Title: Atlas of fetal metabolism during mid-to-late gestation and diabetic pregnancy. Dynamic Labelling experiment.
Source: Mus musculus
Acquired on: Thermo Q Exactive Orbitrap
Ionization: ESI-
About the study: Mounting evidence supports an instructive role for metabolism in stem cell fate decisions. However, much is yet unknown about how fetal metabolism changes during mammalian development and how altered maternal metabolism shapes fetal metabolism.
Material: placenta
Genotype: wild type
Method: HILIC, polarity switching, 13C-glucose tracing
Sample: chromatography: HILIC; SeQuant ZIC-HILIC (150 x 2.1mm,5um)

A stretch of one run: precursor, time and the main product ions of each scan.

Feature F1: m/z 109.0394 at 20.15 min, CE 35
very strong (above 60% of base peak)	78.2608	63.7048	63.4437	54.5185

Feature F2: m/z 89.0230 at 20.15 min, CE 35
very strong (above 60% of base peak)	89.0229
medium (5-25%)	86.6915	68.2583
weak (below 5%)	85.5846	80.0490	77.1750	68.2078	53.5338

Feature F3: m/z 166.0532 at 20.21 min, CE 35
very strong (above 60% of base peak)	166.0531
strong (25-60%)	79.9559
weak (below 5%)	80.9637

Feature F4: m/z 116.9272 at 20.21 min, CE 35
very strong (above 60% of base peak)	116.9271
medium (5-25%)	99.9244
weak (below 5%)	73.0280	60.9917

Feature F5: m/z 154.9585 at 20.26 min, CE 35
very strong (above 60% of base peak)	154.9584
weak (below 5%)	136.9474	97.0832	94.9787	76.9689

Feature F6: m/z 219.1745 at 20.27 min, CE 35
very strong (above 60% of base peak)	219.1745
weak (below 5%)	76.9850

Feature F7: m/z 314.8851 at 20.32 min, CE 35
very strong (above 60% of base peak)	314.8848	296.8747
medium (5-25%)	274.8922
weak (below 5%)	296.8407

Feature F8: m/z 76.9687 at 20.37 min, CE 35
very strong (above 60% of base peak)	76.9686
weak (below 5%)	59.9659	58.9705

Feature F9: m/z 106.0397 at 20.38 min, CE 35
very strong (above 60% of base peak)	106.0396
medium (5-25%)	65.0130	64.0178
weak (below 5%)	74.0133

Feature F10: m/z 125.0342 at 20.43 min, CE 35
very strong (above 60% of base peak)	125.0344
strong (25-60%)	91.1861
medium (5-25%)	119.4512	100.7242	81.5486	67.4554	53.9864

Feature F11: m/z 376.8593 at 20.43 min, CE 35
very strong (above 60% of base peak)	376.8600
strong (25-60%)	336.8681
medium (5-25%)	358.8439	184.1498	166.0533	105.0272

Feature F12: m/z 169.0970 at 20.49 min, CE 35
very strong (above 60% of base peak)	169.0970
medium (5-25%)	125.0958	71.0123
weak (below 5%)	140.0699	67.0237	51.0038

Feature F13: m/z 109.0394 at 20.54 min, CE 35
very strong (above 60% of base peak)	80.1354	68.0128	64.9712	63.6702

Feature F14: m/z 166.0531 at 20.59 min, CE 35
very strong (above 60% of base peak)	166.0531
strong (25-60%)	79.9559
weak (below 5%)	80.9638

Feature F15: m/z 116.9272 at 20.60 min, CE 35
very strong (above 60% of base peak)	116.9271
medium (5-25%)	99.9244	73.0280
weak (below 5%)	60.9916

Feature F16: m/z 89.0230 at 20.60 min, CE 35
very strong (above 60% of base peak)	89.0230
weak (below 5%)	63.9028	63.8508	63.1032

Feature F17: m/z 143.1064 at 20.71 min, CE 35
very strong (above 60% of base peak)	143.1064
medium (5-25%)	99.0439
weak (below 5%)	83.0044	64.0655

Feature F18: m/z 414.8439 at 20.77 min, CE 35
very strong (above 60% of base peak)	414.8461
medium (5-25%)	396.8591
weak (below 5%)	382.9346	83.0023	50.9990

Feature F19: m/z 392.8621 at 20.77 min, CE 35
very strong (above 60% of base peak)	374.8554	356.8420
strong (25-60%)	392.8627
medium (5-25%)	274.8975	91.9846

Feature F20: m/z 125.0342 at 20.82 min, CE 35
very strong (above 60% of base peak)	125.0343
medium (5-25%)	89.1749	82.7811	82.6583

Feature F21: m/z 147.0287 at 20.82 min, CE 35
very strong (above 60% of base peak)	147.0280	85.0280
strong (25-60%)	103.0016	87.0072

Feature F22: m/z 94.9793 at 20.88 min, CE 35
very strong (above 60% of base peak)	94.9793	76.9686

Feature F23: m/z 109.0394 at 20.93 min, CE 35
very strong (above 60% of base peak)	68.0128	67.0484	63.9013

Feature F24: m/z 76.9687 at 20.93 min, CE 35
very strong (above 60% of base peak)	76.9686
weak (below 5%)	59.9658	58.9705

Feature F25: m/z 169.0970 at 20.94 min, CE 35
very strong (above 60% of base peak)	169.0970
medium (5-25%)	125.0959	71.0124
weak (below 5%)	104.1240	63.0679

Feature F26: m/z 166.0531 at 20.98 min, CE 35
very strong (above 60% of base peak)	166.0531
strong (25-60%)	79.9559
weak (below 5%)	80.9638

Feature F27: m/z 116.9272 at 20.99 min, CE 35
very strong (above 60% of base peak)	116.9271
medium (5-25%)	99.9244
weak (below 5%)	73.0281	60.9917

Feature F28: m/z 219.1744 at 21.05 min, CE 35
very strong (above 60% of base peak)	219.1745
weak (below 5%)	162.8206

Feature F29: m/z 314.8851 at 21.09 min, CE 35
very strong (above 60% of base peak)	314.8848	296.8743
medium (5-25%)	274.8917

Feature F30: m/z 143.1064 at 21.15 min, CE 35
very strong (above 60% of base peak)	143.1063
medium (5-25%)	99.0439
weak (below 5%)	71.9343	69.0626	61.0170

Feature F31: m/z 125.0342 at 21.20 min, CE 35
very strong (above 60% of base peak)	125.0343
medium (5-25%)	113.0396	82.0344	60.0424

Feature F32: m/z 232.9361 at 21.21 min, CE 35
very strong (above 60% of base peak)	214.9276

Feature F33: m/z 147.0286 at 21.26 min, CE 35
very strong (above 60% of base peak)	147.0284	87.0075	85.0280
strong (25-60%)	103.0448

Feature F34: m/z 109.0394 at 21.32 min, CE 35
very strong (above 60% of base peak)	101.1880	68.0126
strong (25-60%)	66.9916

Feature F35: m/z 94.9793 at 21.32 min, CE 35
very strong (above 60% of base peak)	94.9793	76.9686

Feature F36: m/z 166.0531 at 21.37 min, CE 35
very strong (above 60% of base peak)	166.0531
strong (25-60%)	79.9559
weak (below 5%)	80.9638

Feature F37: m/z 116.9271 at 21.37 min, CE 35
very strong (above 60% of base peak)	116.9272
medium (5-25%)	99.9244	73.0280
weak (below 5%)	60.9917

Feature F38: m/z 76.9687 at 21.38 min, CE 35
very strong (above 60% of base peak)	76.9686
weak (below 5%)	59.9659	58.9705

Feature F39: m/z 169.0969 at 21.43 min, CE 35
very strong (above 60% of base peak)	169.0971
medium (5-25%)	125.0958	71.0125
weak (below 5%)	148.1573	144.8243	61.9903

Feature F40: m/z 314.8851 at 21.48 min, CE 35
very strong (above 60% of base peak)	314.8847	296.8745
medium (5-25%)	274.8931
weak (below 5%)	296.8403
